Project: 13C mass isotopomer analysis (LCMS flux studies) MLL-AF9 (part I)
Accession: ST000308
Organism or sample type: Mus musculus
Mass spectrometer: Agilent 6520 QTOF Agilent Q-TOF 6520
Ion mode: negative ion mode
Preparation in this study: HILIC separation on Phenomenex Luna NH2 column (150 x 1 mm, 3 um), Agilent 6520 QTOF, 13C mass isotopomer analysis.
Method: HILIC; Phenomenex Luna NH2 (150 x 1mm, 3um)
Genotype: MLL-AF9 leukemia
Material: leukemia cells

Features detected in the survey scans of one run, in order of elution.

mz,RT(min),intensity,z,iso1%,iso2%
871.550,5.46,2.1e3,-,-,-
845.552,5.46,2.1e3,-,-,-
799.522,5.46,1.6e3,-,-,-
715.434,5.47,4.5e3,1,48,-
660.580,5.47,2.0e3,-,-,-
803.565,5.47,1.3e3,-,-,-
688.550,5.49,2.9e3,-,-,-
208.065,5.51,5.1e3,-,-,-
659.579,5.51,2.2e3,-,-,-
798.505,5.52,1.7e3,-,-,-
327.029,5.52,1.4e3,-,-,-
689.555,5.54,2.7e3,-,-,-
558.467,5.54,1.3e3,-,-,-
199.170,5.54,1.2e3,-,-,-
271.152,5.54,1.2e3,-,-,-
910.549,5.54,1.2e3,-,-,-
777.550,5.56,1.9e3,-,-,-
388.826,5.56,1.4e3,-,-,-
712.490,5.57,3.1e3,-,-,-
131.072,5.57,1.2e3,-,-,-
115.067,5.59,5.3e3,-,-,-
796.520,5.59,1.7e3,-,-,-
717.435,5.61,2.3e3,-,-,-
800.528,5.62,1.6e3,-,-,-
211.084,5.62,1.4e3,-,-,-
824.564,5.69,1.8e3,-,-,-
821.534,5.69,1.7e3,-,-,-
744.517,5.69,1.4e3,-,-,-
799.513,5.71,1.7e3,-,-,-
666.600,5.71,1.7e3,-,-,-
271.100,5.72,3.5e3,-,-,-
841.560,5.72,3.4e3,-,-,-
345.102,5.74,1.8e3,-,-,-
386.822,5.74,1.3e3,-,-,-
388.823,5.76,1.5e3,-,-,-
116.062,5.77,1.6e3,-,-,-
223.026,5.77,1.3e3,-,-,-
176.044,5.79,1.6e3,-,-,-
116.056,5.79,1.4e3,-,-,-
690.518,5.82,2.3e3,-,-,-
284.266,5.87,1.2e3,-,-,-
272.101,5.87,1.2e3,-,-,-
743.516,5.89,3.3e3,-,-,-
846.613,5.89,2.4e3,-,-,-
169.004,5.89,1.2e3,-,-,-
360.120,5.92,1.3e3,-,-,-
727.993,5.92,1.3e3,-,-,-
825.490,5.96,1.6e3,-,-,-
847.598,5.96,1.4e3,-,-,-
242.175,5.97,3.4e3,-,-,-
690.514,5.97,2.1e3,-,-,-
390.825,5.99,1.7e3,-,-,-
467.165,5.99,1.6e3,-,-,-
241.118,5.99,1.2e3,-,-,-
848.592,6.01,1.2e3,1,40,-
369.233,6.01,1.2e3,-,-,-
293.169,6.02,1.3e3,-,-,-
192.065,6.06,4.9e3,-,-,-
824.479,6.06,4.3e3,-,-,-
176.041,6.06,1.6e3,-,-,-
74.025,6.07,1.4e3,-,-,-
193.061,6.07,1.3e3,-,-,-
826.489,6.09,3.3e3,-,-,-
558.463,6.09,1.9e3,-,-,-
236.177,6.09,1.2e3,-,-,-
390.822,6.09,1.2e3,-,-,-
271.151,6.11,1.3e3,-,-,-
256.235,6.12,1.4e3,-,-,-
235.110,6.12,1.2e3,-,-,-
345.104,6.14,2.1e3,-,-,-
866.587,6.16,3.1e3,-,-,-
717.524,6.16,3.0e3,-,-,-
235.108,6.16,1.4e3,-,-,-
842.549,6.17,4.7e3,-,-,-
692.649,6.17,1.2e3,1,46,34
825.483,6.19,1.9e3,-,-,-
770.521,6.21,3.5e3,-,-,-
797.530,6.21,1.3e3,-,-,-
800.513,6.22,1.3e3,-,-,-
176.043,6.24,1.8e3,-,-,-
801.559,6.26,1.3e3,-,-,-
698.561,6.26,1.2e3,-,-,-
223.027,6.26,1.2e3,-,-,-
744.529,6.27,1.2e3,-,-,-
345.107,6.29,2.6e3,-,-,-
172.097,6.31,3.9e3,-,-,-
826.505,6.31,2.8e3,-,-,-
867.588,6.31,1.6e3,-,-,-
690.523,6.31,1.4e3,1,52,-
236.178,6.36,1.4e3,-,-,-
177.034,6.36,1.2e3,-,-,-
154.946,6.37,1.8e3,-,-,-
871.561,6.41,1.6e3,-,-,-
706.634,6.41,1.5e3,-,-,-
852.501,6.42,2.3e3,-,-,-
1034.596,6.42,1.2e3,-,-,-
743.538,6.46,3.4e3,1,32,-
327.031,6.46,1.9e3,-,-,-
131.054,6.47,3.8e3,1,17,19
305.047,6.47,3.3e3,-,-,-
